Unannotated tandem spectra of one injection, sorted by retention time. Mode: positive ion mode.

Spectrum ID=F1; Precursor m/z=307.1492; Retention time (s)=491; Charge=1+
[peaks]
55.0535 0.018
69.0688 0.016
97.1029 0.010
163.0395 0.017
175.0387 0.147
187.0388 0.055
189.0550 0.028
191.0323 0.020
193.0497 0.015
201.0535 0.028
259.1299 0.010
261.1432 0.014
271.1331 0.153
289.1434 1.000
290.1464 0.039
$$$$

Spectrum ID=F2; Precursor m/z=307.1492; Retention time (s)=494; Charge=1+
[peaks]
41.0372 0.011
155.0850 0.013
165.1637 0.011
175.0383 0.161
176.0418 0.010
187.0371 0.063
189.0555 0.020
191.0360 0.012
195.0660 0.010
201.0534 0.030
203.0688 0.019
261.1482 0.028
271.1319 0.102
289.1432 1.000
289.1971 0.011
290.1496 0.010
307.1504 0.022
$$$$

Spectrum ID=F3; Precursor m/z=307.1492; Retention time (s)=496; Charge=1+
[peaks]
56.9636 0.012
69.0689 0.014
149.0630 0.011
163.0394 0.016
173.0218 0.013
175.0393 0.152
187.0394 0.054
189.0546 0.048
191.0346 0.038
191.0658 0.013
201.0545 0.014
203.0726 0.014
215.0700 0.032
221.1545 0.011
247.1274 0.011
271.1334 0.124
289.1431 1.000
290.1445 0.026
307.1470 0.022
$$$$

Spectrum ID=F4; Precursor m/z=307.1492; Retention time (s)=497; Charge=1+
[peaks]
69.0710 0.011
81.0697 0.028
119.0497 0.014
163.0402 0.014
175.0390 0.105
187.0379 0.052
189.0540 0.030
191.0322 0.017
201.0543 0.027
261.1469 0.026
271.1330 0.119
289.1432 1.000
290.1493 0.020
$$$$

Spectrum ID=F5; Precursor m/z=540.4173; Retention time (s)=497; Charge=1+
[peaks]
84.0783 0.023
123.1160 0.105
134.0469 0.021
144.0801 0.023
241.1487 0.016
283.2596 0.025
300.2921 0.032
340.3214 0.623
341.3262 0.016
399.2422 0.007
456.2079 0.018
500.2058 0.014
522.5187 0.025
537.2373 0.009
540.4254 1.000
$$$$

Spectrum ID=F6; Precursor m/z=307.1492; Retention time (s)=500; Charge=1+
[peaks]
57.0680 0.011
109.1002 0.013
119.0857 0.013
173.0237 0.015
175.0388 0.124
187.0392 0.047
189.0535 0.024
191.0702 0.011
201.0573 0.014
203.0686 0.011
229.0826 0.012
271.1320 0.113
289.1437 1.000
290.1435 0.037
$$$$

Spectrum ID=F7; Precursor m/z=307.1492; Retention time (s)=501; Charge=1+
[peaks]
55.0544 0.015
67.0523 0.010
106.0423 0.013
123.0766 0.013
133.0688 0.012
163.0392 0.013
171.0433 0.014
175.0377 0.193
175.1485 0.016
177.0505 0.015
187.0378 0.039
189.0550 0.032
191.0317 0.021
191.0702 0.013
193.0482 0.021
201.0530 0.038
203.0675 0.010
215.0698 0.012
229.0826 0.018
247.1373 0.013
271.1324 0.156
289.1434 1.000
$$$$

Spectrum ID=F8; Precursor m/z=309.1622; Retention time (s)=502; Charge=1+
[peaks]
57.0707 0.330
176.0435 0.861
191.0275 1.000
273.1342 0.413
289.1382 0.483
291.1503 0.376
$$$$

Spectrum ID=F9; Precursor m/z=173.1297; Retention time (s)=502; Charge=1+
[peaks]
75.0438 0.066
96.9600 0.100
131.0866 0.144
132.0023 0.075
145.0978 0.051
158.1082 0.200
173.1333 1.000
$$$$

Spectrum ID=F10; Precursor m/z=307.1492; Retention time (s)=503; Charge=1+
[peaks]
67.0549 0.022
151.0395 0.010
175.0391 0.166
177.1304 0.010
187.0378 0.042
189.0519 0.028
193.0293 0.014
201.0536 0.019
205.0473 0.016
259.1316 0.013
261.1475 0.026
271.1320 0.114
289.1431 1.000
$$$$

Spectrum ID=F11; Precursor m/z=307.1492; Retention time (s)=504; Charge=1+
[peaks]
175.0380 0.138
187.0389 0.039
189.0533 0.075
191.0328 0.016
201.0551 0.023
205.0521 0.011
227.0676 0.011
261.1421 0.019
271.1324 0.135
289.1431 1.000
290.1481 0.010
307.1507 0.014
$$$$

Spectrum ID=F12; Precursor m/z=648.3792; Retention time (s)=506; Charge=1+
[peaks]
148.1064 0.043
175.0722 0.032
231.0591 0.028
249.1875 0.014
254.0804 0.047
257.0768 0.023
259.1684 0.029
268.0927 0.048
277.1784 0.351
278.1931 0.007
307.1530 0.020
366.2060 0.129
372.2155 0.257
373.2215 0.009
384.2155 0.349
384.3021 0.014
400.2132 0.459
515.2200 0.007
631.3566 0.019
648.3875 1.000
$$$$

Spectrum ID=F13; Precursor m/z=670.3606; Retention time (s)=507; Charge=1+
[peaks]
299.1617 0.256
300.1614 0.038
394.1962 0.669
670.3705 1.000
$$$$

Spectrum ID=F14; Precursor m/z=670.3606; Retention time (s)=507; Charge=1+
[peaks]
299.1601 0.314
394.1985 1.000
394.4704 0.011
395.2052 0.061
601.5120 0.040
652.3928 0.032
670.3677 0.323
$$$$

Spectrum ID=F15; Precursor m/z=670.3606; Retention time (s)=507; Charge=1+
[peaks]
299.1583 1.000
300.0285 0.080
323.0533 0.040
357.1686 0.076
394.1986 0.754
395.1984 0.200
542.2475 0.125
$$$$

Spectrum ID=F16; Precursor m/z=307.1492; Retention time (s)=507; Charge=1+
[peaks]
55.0524 0.016
79.0534 0.016
83.0860 0.017
97.0997 0.018
137.0243 0.010
173.0203 0.010
173.0607 0.022
175.0392 0.132
187.0378 0.041
189.0232 0.014
189.0552 0.029
191.0323 0.025
191.0719 0.024
193.0499 0.012
201.0536 0.023
203.0725 0.015
266.0701 0.012
271.1327 0.180
272.1365 0.018
289.1427 1.000
290.1443 0.021
$$$$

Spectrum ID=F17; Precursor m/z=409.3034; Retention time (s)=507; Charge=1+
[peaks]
97.0997 0.015
109.1003 0.009
141.1249 0.018
147.0778 0.008
157.0971 0.008
186.2213 0.700
187.2250 0.051
188.2289 0.021
213.1291 0.035
249.1570 0.009
256.1838 0.017
267.1747 0.229
269.1842 0.009
309.2113 0.012
351.1395 0.029
391.2990 0.023
407.3836 0.015
409.3092 1.000
$$$$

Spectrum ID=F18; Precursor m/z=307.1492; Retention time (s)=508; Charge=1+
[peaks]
55.0552 0.011
127.1122 0.012
175.0389 0.215
187.0394 0.040
189.0553 0.052
201.0500 0.039
203.1438 0.016
261.1477 0.024
271.1330 0.131
289.1435 1.000
307.1538 0.031
$$$$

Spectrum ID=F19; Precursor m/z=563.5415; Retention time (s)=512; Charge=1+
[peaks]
81.0700 0.018
85.1022 0.016
86.0610 0.017
95.0896 0.014
97.0653 0.015
97.1023 0.028
109.1004 0.023
111.1165 0.036
113.1330 0.013
128.1077 0.019
143.0816 0.014
149.1309 0.037
156.1409 0.022
165.1646 0.022
177.1635 0.013
191.1803 0.014
198.1780 0.011
212.2000 0.031
247.2412 0.130
265.2525 0.117
282.2784 1.000
283.2829 0.025
$$$$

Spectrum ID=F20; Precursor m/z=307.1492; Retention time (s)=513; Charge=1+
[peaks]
55.0550 0.016
107.0844 0.020
133.0642 0.010
149.0968 0.011
174.0309 0.026
175.0396 0.172
187.0404 0.061
189.0551 0.050
191.0706 0.016
201.0541 0.013
203.0665 0.011
205.0473 0.021
215.0702 0.013
235.2070 0.010
253.1559 0.014
261.1482 0.036
271.1321 0.130
289.1432 1.000
290.1452 0.013
$$$$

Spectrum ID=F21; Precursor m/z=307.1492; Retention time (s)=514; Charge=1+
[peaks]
55.0550 0.015
67.0526 0.012
97.0997 0.011
97.9872 0.011
151.1463 0.018
175.0375 0.119
177.0533 0.018
187.0376 0.063
189.0535 0.018
201.0546 0.020
215.0720 0.019
257.0477 0.013
261.1488 0.016
271.1329 0.180
289.1433 1.000
290.1493 0.010
307.1529 0.017
$$$$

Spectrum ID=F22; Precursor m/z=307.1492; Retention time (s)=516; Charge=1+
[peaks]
109.1001 0.023
173.0238 0.030
174.0351 0.013
175.0373 0.129
176.0388 0.010
181.1088 0.017
186.0304 0.014
187.0361 0.077
189.0550 0.069
191.0321 0.018
201.0558 0.026
203.0675 0.010
215.0664 0.042
229.0864 0.016
231.1010 0.014
261.1506 0.010
266.2037 0.012
271.1320 0.112
289.1433 1.000
289.3320 0.011
290.1462 0.013
307.1466 0.012
$$$$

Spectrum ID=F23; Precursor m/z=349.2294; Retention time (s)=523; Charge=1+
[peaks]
95.0840 0.014
123.0807 0.006
125.0169 0.014
163.1117 0.006
179.0684 0.006
181.0445 0.014
195.0999 0.058
209.1159 0.081
221.0772 0.009
221.1132 0.007
235.1306 0.529
249.1463 0.143
275.1202 0.011
303.2102 0.008
331.1877 0.068
344.3217 0.017
349.2342 1.000
$$$$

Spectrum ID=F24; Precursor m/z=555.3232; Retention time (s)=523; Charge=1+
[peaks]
55.0537 0.021
57.0695 0.022
69.0691 0.026
163.0751 0.016
256.0733 0.012
270.0879 0.025
271.0973 0.068
281.0808 0.015
297.1093 0.022
299.0905 0.020
311.1268 0.011
355.1859 0.013
379.1902 0.059
381.2045 0.112
383.1859 0.012
385.2006 0.018
393.2031 0.018
397.1997 0.230
398.2050 0.012
491.3159 0.062
509.3252 1.000
510.3281 0.023
$$$$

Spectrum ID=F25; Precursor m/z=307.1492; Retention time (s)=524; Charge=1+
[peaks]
97.0997 0.015
175.0381 0.180
187.0382 0.065
189.0549 0.027
191.0326 0.023
193.0491 0.019
201.0553 0.042
215.0689 0.014
261.1476 0.016
265.1901 0.011
271.1325 0.166
271.1610 0.011
289.1427 1.000
290.1447 0.020
307.1530 0.015
$$$$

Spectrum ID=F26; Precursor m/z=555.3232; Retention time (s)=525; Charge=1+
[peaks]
55.0550 0.027
57.0699 0.031
67.0539 0.018
83.0860 0.012
109.1008 0.030
145.0653 0.019
161.0594 0.017
256.0712 0.024
257.0798 0.032
269.0800 0.027
270.0874 0.050
271.0948 0.105
299.0950 0.015
369.2035 0.017
379.1903 0.035
381.2042 0.112
385.2013 0.023
397.2009 0.250
411.2145 0.019
491.3121 0.054
509.3258 1.000
510.3249 0.040
$$$$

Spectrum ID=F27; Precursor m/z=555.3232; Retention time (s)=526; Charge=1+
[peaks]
57.0693 0.038
69.0691 0.039
97.0634 0.016
161.0587 0.042
256.0730 0.032
257.0800 0.034
269.0810 0.018
270.0883 0.057
271.0963 0.060
281.0771 0.022
282.0885 0.019
283.0942 0.022
299.0923 0.020
379.1895 0.033
381.2057 0.132
385.1982 0.034
397.2009 0.295
398.2041 0.026
409.1999 0.016
491.3138 0.085
509.3263 1.000
510.3258 0.021
$$$$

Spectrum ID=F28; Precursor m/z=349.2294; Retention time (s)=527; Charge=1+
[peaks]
69.0683 0.112
94.0386 0.036
105.0291 0.104
106.0389 0.049
159.0768 0.058
205.1169 0.073
207.1017 0.038
209.1115 0.084
217.1229 0.048
235.1315 1.000
237.1087 0.066
245.1533 0.074
249.1470 0.246
267.0624 0.050
287.1908 0.068
305.2120 0.062
313.1813 0.035
313.2649 0.084
331.1919 0.256
331.2244 0.017
334.0547 0.035
$$$$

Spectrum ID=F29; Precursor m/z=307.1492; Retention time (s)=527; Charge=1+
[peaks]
55.0548 0.025
85.0635 0.014
107.0482 0.012
163.1454 0.014
174.0999 0.013
175.0392 0.128
178.9798 0.014
187.0379 0.076
189.0549 0.024
191.0332 0.016
193.0487 0.022
201.0531 0.019
261.1455 0.025
271.1326 0.199
289.1151 0.013
289.1437 1.000
290.1490 0.011
307.1490 0.011
$$$$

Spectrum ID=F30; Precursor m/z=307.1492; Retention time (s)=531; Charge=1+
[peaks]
55.0544 0.029
91.0530 0.022
174.9256 0.010
175.0380 0.110
187.0392 0.079
189.0524 0.014
200.0789 0.016
201.0534 0.039
205.0479 0.022
215.0660 0.048
221.1539 0.016
261.1479 0.011
271.1314 0.129
289.1432 1.000
290.1481 0.020
$$$$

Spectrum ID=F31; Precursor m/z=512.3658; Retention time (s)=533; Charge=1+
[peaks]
57.0698 0.456
69.0697 1.000
81.0710 0.110
83.0859 0.480
95.0852 0.235
107.0848 0.200
119.0855 0.097
121.1022 0.223
123.1161 0.106
134.0442 0.399
145.1012 0.135
147.1166 0.187
149.1310 0.202
159.1165 0.204
161.1328 0.137
199.1472 0.101
201.1619 0.115
253.1946 0.371
255.2082 0.245
295.2408 0.129
309.2566 0.127
379.3340 0.675
$$$$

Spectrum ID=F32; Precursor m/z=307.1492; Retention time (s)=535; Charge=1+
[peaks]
175.0380 0.104
176.0440 0.010
187.0376 0.072
189.0534 0.058
201.0532 0.013
215.0688 0.011
261.1443 0.011
271.1330 0.126
289.1435 1.000
290.1443 0.010
$$$$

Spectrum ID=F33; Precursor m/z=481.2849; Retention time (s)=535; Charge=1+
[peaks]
81.0695 0.086
124.9355 0.058
207.1113 0.119
299.0957 0.044
355.2240 1.000
355.3099 0.042
$$$$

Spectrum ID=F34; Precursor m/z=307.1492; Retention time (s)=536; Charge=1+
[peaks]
55.0548 0.014
105.0695 0.012
127.1103 0.017
133.0643 0.010
163.0397 0.012
175.0390 0.100
187.0371 0.072
189.0555 0.025
191.0328 0.010
201.0534 0.020
259.1299 0.014
261.1478 0.011
271.1318 0.146
289.1434 1.000
290.1443 0.018
$$$$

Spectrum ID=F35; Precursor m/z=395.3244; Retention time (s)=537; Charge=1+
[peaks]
95.0857 0.025
109.1038 0.024
119.0855 0.036
125.1329 0.020
146.1030 0.021
147.1157 0.020
155.0851 0.017
165.1645 0.025
177.1637 0.019
191.1777 0.082
229.1576 0.393
230.1572 0.027
243.1741 0.019
255.1783 0.022
269.1894 0.692
270.1893 0.021
271.2061 0.022
297.2215 0.030
313.1666 0.019
325.2540 0.052
364.2189 0.019
395.3299 1.000
$$$$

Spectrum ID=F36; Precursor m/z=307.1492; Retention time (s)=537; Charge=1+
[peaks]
79.0531 0.014
81.0697 0.018
95.0871 0.012
127.1085 0.017
149.1325 0.012
165.0181 0.011
175.0386 0.117
187.0407 0.035
188.0443 0.013
189.0553 0.049
201.0564 0.011
205.0525 0.013
215.0704 0.011
259.1355 0.011
261.1449 0.017
271.1326 0.204
289.1436 1.000
290.1459 0.018
$$$$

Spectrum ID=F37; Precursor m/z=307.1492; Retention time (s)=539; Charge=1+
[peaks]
55.0542 0.022
57.0707 0.021
81.0696 0.016
95.0838 0.012
105.0664 0.027
149.0578 0.011
160.0523 0.011
175.0390 0.151
177.0899 0.013
187.0392 0.047
189.0550 0.046
191.0290 0.012
201.0542 0.032
203.0725 0.013
219.0672 0.011
261.1474 0.027
271.1333 0.119
272.1308 0.015
289.1429 1.000
307.1527 0.018
$$$$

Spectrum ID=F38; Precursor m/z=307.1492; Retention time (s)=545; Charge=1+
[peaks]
57.0695 0.014
65.0387 0.014
69.0684 0.011
91.0523 0.010
97.1008 0.011
175.0388 0.182
187.0392 0.035
189.0546 0.029
201.0537 0.036
205.0483 0.013
259.1359 0.019
261.1471 0.031
271.1328 0.167
289.1425 1.000
$$$$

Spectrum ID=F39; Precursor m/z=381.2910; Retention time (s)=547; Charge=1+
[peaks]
58.0728 0.616
125.1298 0.700
231.0806 0.589
256.2118 0.560
340.1907 1.000
$$$$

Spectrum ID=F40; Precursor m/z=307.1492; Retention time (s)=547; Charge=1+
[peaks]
131.0467 0.010
173.0603 0.016
175.0396 0.192
187.0381 0.057
189.0517 0.047
193.0487 0.022
201.0529 0.029
205.0476 0.019
215.0681 0.018
261.1484 0.031
271.1302 0.116
289.1433 1.000
290.1439 0.022
307.1521 0.011
$$$$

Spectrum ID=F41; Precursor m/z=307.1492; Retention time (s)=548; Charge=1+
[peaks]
161.0926 0.013
173.0972 0.011
175.0392 0.123
187.0410 0.034
189.0535 0.032
191.0321 0.013
201.0518 0.036
215.0703 0.029
253.1216 0.012
261.1444 0.019
271.1315 0.115
289.1436 1.000
$$$$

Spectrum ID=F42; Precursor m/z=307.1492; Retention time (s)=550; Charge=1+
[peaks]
81.0691 0.018
97.0996 0.018
145.0637 0.022
161.0595 0.035
165.0535 0.019
175.0392 0.138
175.1496 0.013
187.0393 0.090
189.0553 0.065
201.0536 0.036
203.0686 0.013
229.0828 0.011
261.1486 0.030
271.1330 0.208
289.1436 1.000
289.2794 0.011
290.1383 0.012
$$$$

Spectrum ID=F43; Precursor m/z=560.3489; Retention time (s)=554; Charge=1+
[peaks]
98.9163 0.080
109.0979 0.124
134.0437 0.723
229.1589 0.080
239.1774 0.178
257.2298 0.106
303.2091 0.070
326.2544 0.080
327.2291 0.123
348.2893 0.184
349.2897 0.077
377.3218 0.225
391.2970 0.204
393.3127 0.130
401.3097 0.206
409.3120 0.175
427.3201 0.250
436.2296 0.065
445.3260 0.083
516.3193 0.069
542.3463 0.213
560.3555 1.000
$$$$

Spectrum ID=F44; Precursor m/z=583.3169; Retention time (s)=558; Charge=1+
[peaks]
57.0683 0.074
203.0331 0.034
221.0411 0.044
301.1426 1.000
302.1457 0.044
409.2972 0.066
547.3044 0.043
551.3221 0.024
565.3154 0.161
565.8782 0.018
$$$$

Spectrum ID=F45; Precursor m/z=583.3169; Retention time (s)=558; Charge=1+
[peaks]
55.0524 0.127
69.0685 0.086
95.0501 0.092
149.0603 0.120
175.0397 0.323
175.0763 0.086
185.0935 0.083
187.0369 0.217
187.2250 0.101
191.0705 0.161
201.0533 0.088
203.0326 0.435
217.0504 0.264
229.0931 0.084
231.0639 0.108
235.1167 0.155
243.1009 0.140
245.0772 0.107
283.1342 0.218
297.1203 0.081
301.1426 1.000
302.1432 0.184
$$$$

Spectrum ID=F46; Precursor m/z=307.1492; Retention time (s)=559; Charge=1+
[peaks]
97.0999 0.012
123.1573 0.016
131.0507 0.024
133.0644 0.032
174.0307 0.012
175.0378 0.149
185.0608 0.026
187.0393 0.052
189.0540 0.031
191.0323 0.021
207.1363 0.018
271.1324 0.145
289.1434 1.000
289.1970 0.019
290.1382 0.014
307.1503 0.023
$$$$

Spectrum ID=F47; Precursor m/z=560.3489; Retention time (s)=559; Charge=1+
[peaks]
95.0839 0.135
109.0640 0.102
121.1024 0.114
123.1190 0.120
134.0441 0.686
145.0980 0.103
151.1080 0.184
197.1350 0.123
203.1449 0.155
267.1696 0.226
311.1941 0.064
347.2775 0.070
353.3257 0.082
391.2990 0.214
392.3034 0.088
401.2968 0.090
409.3044 0.223
411.3137 0.091
427.3167 1.000
514.3226 0.090
539.7225 0.061
542.3433 0.215
$$$$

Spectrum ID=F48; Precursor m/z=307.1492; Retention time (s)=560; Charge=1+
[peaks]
43.0542 0.023
55.0546 0.025
56.9642 0.021
57.0317 0.014
107.0486 0.021
131.0863 0.015
147.0863 0.018
171.0433 0.021
175.0387 0.111
177.0575 0.012
187.0392 0.062
191.0354 0.064
201.0572 0.015
203.0725 0.021
205.0424 0.013
261.1485 0.025
262.1427 0.019
271.1324 0.183
289.1425 1.000
289.9967 0.011
290.1494 0.037
$$$$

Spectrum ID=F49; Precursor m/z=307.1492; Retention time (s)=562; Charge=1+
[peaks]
43.0539 0.019
55.0542 0.021
133.0602 0.013
162.0316 0.026
163.0393 0.013
175.0392 0.163
176.0386 0.032
187.0379 0.102
189.0548 0.010
191.0277 0.021
191.0703 0.014
201.0531 0.029
203.0712 0.023
205.0476 0.016
271.1325 0.152
289.1435 1.000
290.1500 0.028
307.1467 0.023
$$$$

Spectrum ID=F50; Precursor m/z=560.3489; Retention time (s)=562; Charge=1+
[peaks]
41.0371 0.157
121.0643 0.110
121.1022 0.102
134.0442 0.381
225.1227 0.193
257.1859 0.158
267.1750 0.076
285.1898 0.132
297.2218 0.075
299.2332 0.079
327.2292 0.105
339.2347 0.109
377.3154 0.097
399.3201 0.119
401.3098 0.081
409.3017 0.161
426.0867 0.166
427.3201 0.464
486.1991 0.095
532.3676 0.171
542.3489 0.110
560.3566 1.000
$$$$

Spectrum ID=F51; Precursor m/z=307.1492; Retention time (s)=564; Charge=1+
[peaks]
129.0678 0.014
163.0391 0.010
175.0393 0.124
187.0390 0.096
189.0533 0.046
191.0335 0.011
193.0491 0.030
201.0533 0.025
261.1475 0.044
271.1321 0.170
289.1430 1.000
290.1516 0.010
$$$$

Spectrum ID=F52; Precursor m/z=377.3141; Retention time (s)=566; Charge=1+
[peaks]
69.0771 0.016
83.0828 0.085
149.1263 0.035
211.1496 0.070
251.1802 0.092
252.1888 0.037
253.1964 0.009
281.2251 0.058
283.2444 0.047
293.2250 0.236
307.2394 0.027
349.2896 0.038
377.3195 1.000
$$$$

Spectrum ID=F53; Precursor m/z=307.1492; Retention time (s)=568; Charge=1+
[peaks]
43.0177 0.022
107.0847 0.034
175.0368 0.122
176.0471 0.012
187.0387 0.078
189.0500 0.010
191.0325 0.012
201.0522 0.017
261.1469 0.024
271.1330 0.107
289.1427 1.000
289.8378 0.010
290.1455 0.036
$$$$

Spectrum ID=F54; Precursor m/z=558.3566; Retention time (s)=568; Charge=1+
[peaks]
60.0434 0.658
102.0902 1.000
294.1788 0.207
443.3160 0.101
540.3167 0.091
$$$$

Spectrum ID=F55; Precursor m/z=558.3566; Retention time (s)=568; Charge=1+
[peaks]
60.0434 1.000
102.0727 0.223
102.0904 0.719
188.2336 0.079
197.1389 0.068
237.1667 0.038
255.1727 0.541
266.1646 0.212
301.1797 0.044
316.1581 0.167
461.1152 0.072
472.3000 0.114
$$$$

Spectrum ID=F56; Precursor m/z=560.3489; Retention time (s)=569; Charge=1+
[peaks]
81.0353 0.053
102.0930 0.094
134.0435 0.266
173.1300 0.063
239.1824 0.056
257.2202 0.121
267.1749 0.065
285.1847 0.044
296.2156 0.137
309.2217 0.096
327.2667 0.045
367.2988 0.076
381.3202 0.051
393.3115 0.059
402.3002 0.092
409.3044 0.174
419.3220 0.057
427.3247 0.241
498.3606 0.095
519.1583 0.064
536.4676 0.021
560.3568 1.000
$$$$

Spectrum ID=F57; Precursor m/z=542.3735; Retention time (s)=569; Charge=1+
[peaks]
60.0435 1.000
101.9398 0.014
102.0904 0.695
103.0983 0.028
134.0462 0.193
161.0945 0.073
189.0942 0.012
255.0735 0.048
256.0733 0.036
257.1021 0.059
267.1707 0.053
285.1848 0.057
392.2977 0.034
410.3209 0.026
$$$$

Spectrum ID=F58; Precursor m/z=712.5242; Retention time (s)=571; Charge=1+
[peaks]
95.0837 0.096
145.0310 0.050
235.2053 0.060
238.2156 0.094
245.2277 0.050
259.2370 0.048
260.2443 0.055
262.2502 0.185
276.2676 0.163
290.2440 0.038
334.2689 0.054
352.2847 0.170
366.2991 0.087
496.4526 0.294
514.4614 0.605
515.4602 0.072
516.4807 0.089
532.4701 0.816
533.4794 0.085
551.4766 0.061
694.5213 1.000
695.5278 0.109
$$$$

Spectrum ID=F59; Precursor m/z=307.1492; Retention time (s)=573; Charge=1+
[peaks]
55.0547 0.028
97.1019 0.010
145.0643 0.026
159.0785 0.021
171.1157 0.013
173.0201 0.010
175.0358 0.128
186.0680 0.019
187.0359 0.044
189.0553 0.051
191.0321 0.017
193.0526 0.014
201.0536 0.056
203.0675 0.011
205.0479 0.016
271.1311 0.108
272.1296 0.021
289.1430 1.000
290.1451 0.038
$$$$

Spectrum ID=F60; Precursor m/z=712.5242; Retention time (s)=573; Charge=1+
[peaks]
57.0704 0.049
203.8118 0.049
238.2168 0.073
250.2552 0.057
252.2331 0.097
259.2465 0.072
276.2748 0.040
294.2440 0.036
298.2356 0.088
352.2869 0.124
366.2993 0.179
456.3283 0.056
490.7900 0.042
496.4486 0.342
502.4665 0.066
514.4603 0.448
516.4789 0.085
532.4730 1.000
532.5140 0.058
533.4861 0.073
694.5218 0.799
695.5212 0.104
$$$$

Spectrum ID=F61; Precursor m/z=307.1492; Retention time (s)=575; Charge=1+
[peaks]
171.1293 0.020
175.0371 0.170
187.0397 0.062
191.0314 0.036
193.0530 0.016
201.0533 0.040
229.0827 0.012
247.1268 0.015
261.1478 0.028
271.1322 0.151
289.1425 1.000
290.1493 0.038
$$$$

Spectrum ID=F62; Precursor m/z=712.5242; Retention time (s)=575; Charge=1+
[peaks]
484.4545 0.011
502.4653 0.016
514.4586 0.076
532.4709 0.337
533.4709 0.029
550.4789 0.251
550.6080 0.015
694.5224 1.000
695.5313 0.099
695.8577 0.019
698.7234 0.016
$$$$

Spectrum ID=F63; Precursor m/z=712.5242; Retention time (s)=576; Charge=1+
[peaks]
91.0527 0.058
245.2236 0.100
252.2325 0.084
259.2406 0.063
262.2531 0.215
271.2470 0.100
288.2334 0.045
294.2381 0.061
300.2949 0.041
308.2557 0.070
468.4520 0.093
484.4462 0.075
496.4460 0.139
497.4653 0.057
514.4615 0.609
515.4630 0.044
516.4754 0.086
532.4708 1.000
533.4711 0.113
534.4754 0.042
694.5239 0.991
695.5214 0.068
$$$$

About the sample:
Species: Penicillium atrosanguineum
MS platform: 6545 Q-TOF LC/MS
Preparation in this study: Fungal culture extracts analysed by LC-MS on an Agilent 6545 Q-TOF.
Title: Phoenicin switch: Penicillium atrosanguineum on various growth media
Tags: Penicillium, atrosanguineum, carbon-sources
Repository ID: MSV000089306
